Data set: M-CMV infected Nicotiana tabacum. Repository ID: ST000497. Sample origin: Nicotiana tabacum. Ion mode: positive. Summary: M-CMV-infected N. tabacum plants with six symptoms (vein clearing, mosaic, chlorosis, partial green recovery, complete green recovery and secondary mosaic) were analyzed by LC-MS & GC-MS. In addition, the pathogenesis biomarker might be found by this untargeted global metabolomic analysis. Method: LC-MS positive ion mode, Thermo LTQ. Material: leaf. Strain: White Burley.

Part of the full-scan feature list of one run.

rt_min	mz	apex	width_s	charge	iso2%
5.37	299.5	1.6e4	4	-	-
5.38	346.3	3.6e4	4	-	-
5.38	314.3	3.3e4	2	-	-
5.38	104.0	2.9e4	10	-	-
5.38	409.5	2.6e4	3	-	-
5.38	352.3	2.5e4	7	-	-
5.38	883.9	2.2e4	4	-	-
5.38	957.8	1.8e4	4	-	-
5.38	386.1	7.2e4	1	-	-
5.38	369.3	4.7e4	2	-	-
5.38	892.8	4.2e4	2	1	-
5.38	903.0	3.6e4	6	-	-
5.38	264.3	2.4e4	3	-	-
5.38	765.6	2.4e4	2	-	-
5.38	351.5	2.2e4	2	-	-
5.38	924.8	2.2e4	8	-	-
5.38	914.6	2.2e4	3	-	-
5.38	959.9	2.2e4	4	-	-
5.38	225.3	2.1e4	4	-	-
5.38	394.7	2.1e4	9	-	-
5.38	830.5	1.9e4	3	-	-
5.38	848.6	1.7e4	4	-	-
5.38	631.8	1.7e4	4	-	-
5.39	767.3	7.5e4	4	1	-
5.39	395.4	5.4e4	2	-	-
5.39	766.7	4.8e4	3	-	-
5.39	387.3	4.5e4	2	-	-
5.39	834.8	3.6e4	5	1	-
5.39	761.5	2.7e4	1	-	-
5.39	353.3	2.7e4	3	-	-
5.39	715.5	2.1e4	3	-	-
5.39	192.2	1.9e4	5	-	-
5.39	741.4	1.8e4	6	-	-
5.40	383.4	5.0e4	2	-	-
5.40	312.3	4.7e4	3	-	-
5.40	506.2	3.8e4	1	-	-
5.40	396.5	3.0e4	2	-	-
5.40	427.3	2.6e4	3	-	-
5.40	713.4	2.1e4	3	-	-
5.41	418.4	5.3e4	3	-	-
5.41	730.7	4.5e4	2	1	-
5.41	729.7	3.5e4	2	-	-
5.41	852.0	3.4e4	15	-	-
5.41	600.6	3.2e4	3	-	-
5.41	676.7	3.2e4	2	-	-
5.41	179.2	2.8e4	2	-	-
5.41	651.0	2.7e4	1	-	-
5.41	622.7	2.7e4	2	-	-
5.41	371.3	2.1e4	3	-	-
5.41	652.0	2.1e4	8	-	-
5.41	575.6	2.1e4	3	-	-
5.41	397.2	7.4e4	2	1	-
5.41	904.0	6.7e4	12	-	-
5.41	638.4	6.2e4	3	-	-
5.41	558.6	5.8e4	3	-	-
5.41	906.3	5.7e4	5	-	-
5.41	862.8	4.8e4	9	-	-
5.41	903.4	4.7e4	5	-	-
5.41	911.7	4.7e4	3	-	-
5.41	231.3	3.8e4	3	-	-
5.41	541.7	3.6e4	1	-	-
5.41	854.2	3.5e4	3	-	-
5.41	606.9	2.3e4	3	-	-
5.41	465.0	2.0e4	3	-	-
5.41	716.7	1.8e4	4	-	-
5.42	576.8	7.7e4	2	-	-
5.42	922.3	2.3e4	6	-	-
5.42	393.6	2.2e4	7	-	-
5.43	845.8	6.5e4	2	1	-
5.43	630.9	3.1e4	2	-	-
5.43	927.8	2.5e4	8	-	-
5.43	615.2	2.1e4	2	-	-
5.43	815.5	2.0e4	8	-	-
5.43	480.5	1.7e4	3	-	-
5.43	518.5	5.2e4	2	1	-
5.43	356.2	2.3e4	4	-	-
5.43	931.5	2.1e4	2	-	-
5.43	481.3	2.1e4	3	-	-
5.43	620.6	2.0e4	3	-	-
5.43	476.4	2.0e4	3	-	-
5.43	608.7	2.0e4	4	-	-
5.43	663.6	2.0e4	4	-	-
5.43	816.3	1.8e4	2	-	-
5.43	689.9	1.8e4	4	1	-
5.43	675.8	1.7e4	3	-	-
5.44	819.8	4.9e4	4	1	-
5.44	801.8	4.9e4	1	-	-
5.44	843.8	4.7e4	3	1	-
5.44	300.3	4.7e4	6	-	-
5.44	934.5	3.1e4	6	-	-
5.44	159.0	3.0e4	4	-	-
5.44	666.1	2.3e4	2	-	-
5.44	814.4	2.0e4	3	-	-
5.44	925.7	1.9e4	4	1	-
5.44	392.4	1.9e4	13	-	-
5.45	882.7	6.5e4	3	1	27
5.45	395.5	5.4e4	3	-	-
5.45	819.6	4.5e4	3	1	-
5.45	390.3	4.5e4	7	-	-
5.45	836.8	2.8e4	3	-	-
5.45	837.8	2.7e4	4	1	-
5.45	910.7	2.6e4	5	-	-
5.45	606.4	2.4e4	4	-	-
5.45	991.8	2.1e4	2	-	-
5.45	989.8	1.9e4	2	-	-
5.45	617.7	1.8e4	3	-	-
5.45	941.8	1.7e4	9	-	-
5.45	876.8	4.3e4	8	-	-
5.45	314.1	4.3e4	3	-	-
5.45	319.3	4.2e4	4	-	-
5.45	313.4	2.9e4	3	-	-
5.45	298.3	2.9e4	2	-	-
5.45	348.3	2.4e4	3	-	-
5.45	969.6	1.9e4	3	-	-
5.46	765.7	7.8e4	3	-	-
5.46	795.6	7.6e4	2	1	-
5.46	933.5	5.8e4	6	-	-
5.46	518.6	4.7e4	1	-	-
5.46	258.3	2.1e4	2	-	-
5.47	863.8	5.6e4	3	1	-
5.47	719.7	5.3e4	2	-	-
5.47	794.0	4.2e4	2	-	-
5.47	712.3	3.7e4	2	-	-
5.47	269.3	2.5e4	9	-	-
5.47	790.4	1.9e4	3	-	-
5.47	368.4	1.9e4	2	-	-
5.47	344.4	1.8e4	1	-	-
5.47	805.8	1.7e4	3	1	-
5.48	299.3	5.9e4	2	-	-
5.48	627.1	3.9e4	2	-	-
5.48	367.3	3.4e4	2	-	-
5.48	841.7	2.6e4	4	1	-
5.48	859.4	2.5e4	2	-	-
5.48	864.6	2.5e4	6	-	-
5.48	534.4	2.3e4	3	-	-
5.48	630.9	1.7e4	4	-	-
5.48	397.1	4.6e4	2	-	-
5.48	575.5	3.9e4	2	-	-
5.48	233.3	3.7e4	2	-	-
5.48	633.2	3.7e4	3	-	-
5.48	558.6	3.6e4	3	-	-
5.48	287.3	3.4e4	6	-	-
5.48	628.3	3.4e4	3	-	-
5.48	320.4	3.0e4	6	-	-
5.48	338.2	2.5e4	2	-	-
5.48	579.5	2.2e4	2	-	-
5.48	626.2	2.2e4	1	-	-
5.48	394.3	1.7e4	10	-	-
5.49	880.4	6.6e4	5	-	-
5.49	554.8	4.1e4	3	-	-
5.49	231.3	3.8e4	2	-	-
5.49	215.2	3.2e4	2	-	-
5.49	631.9	2.1e4	3	-	-
5.50	829.8	4.6e4	2	1	-
5.50	697.3	2.3e4	2	-	-
5.50	687.6	1.8e4	2	-	-
5.50	192.3	1.6e4	7	-	-
5.50	619.6	3.7e4	2	1	-
5.50	618.7	2.7e4	3	-	-
5.50	683.9	1.7e4	4	-	-
5.50	739.7	1.7e4	4	-	-
5.50	689.6	1.6e4	5	-	-
5.51	426.3	9.1e4	3	-	-
5.51	542.6	8.4e4	3	1	-
5.51	393.3	8.0e4	3	-	-
5.51	318.2	6.5e4	5	-	-
5.51	431.4	3.7e4	4	-	-
5.51	610.4	2.7e4	3	1	-
5.51	392.4	2.6e4	3	-	-
5.51	761.8	2.6e4	5	-	-
5.51	840.7	2.5e4	3	1	-
5.51	522.6	2.1e4	3	-	-
5.51	812.4	1.9e4	5	-	-
5.51	479.3	1.7e4	2	-	-
5.52	659.5	6.8e4	2	1	-
5.52	766.7	4.3e4	4	-	-
5.52	638.6	4.2e4	1	1	-
5.52	827.8	3.8e4	2	1	-
5.52	555.6	2.9e4	3	-	-
5.52	930.5	2.7e4	4	-	-
5.52	704.6	2.4e4	7	-	-
5.52	500.4	2.1e4	4	-	-
5.52	922.6	2.1e4	3	-	-
5.52	936.7	2.0e4	4	-	-
5.52	902.5	1.9e4	2	-	-
5.52	303.6	5.0e4	6	-	-
5.52	600.6	5.0e4	4	-	-
5.52	428.3	4.9e4	3	-	-
5.52	384.4	4.9e4	1	-	-
5.52	539.6	4.8e4	2	1	-
5.52	763.7	2.9e4	3	-	-
5.52	602.4	2.6e4	6	-	-
5.52	685.9	2.3e4	3	-	-
5.52	590.6	2.2e4	2	-	-
5.52	433.4	2.2e4	3	-	-
5.52	707.6	2.0e4	4	-	-
5.53	316.3	9.0e4	5	-	-
5.53	718.0	4.5e4	3	-	-
5.53	427.3	4.2e4	3	-	-
5.53	534.3	4.0e4	4	1	-
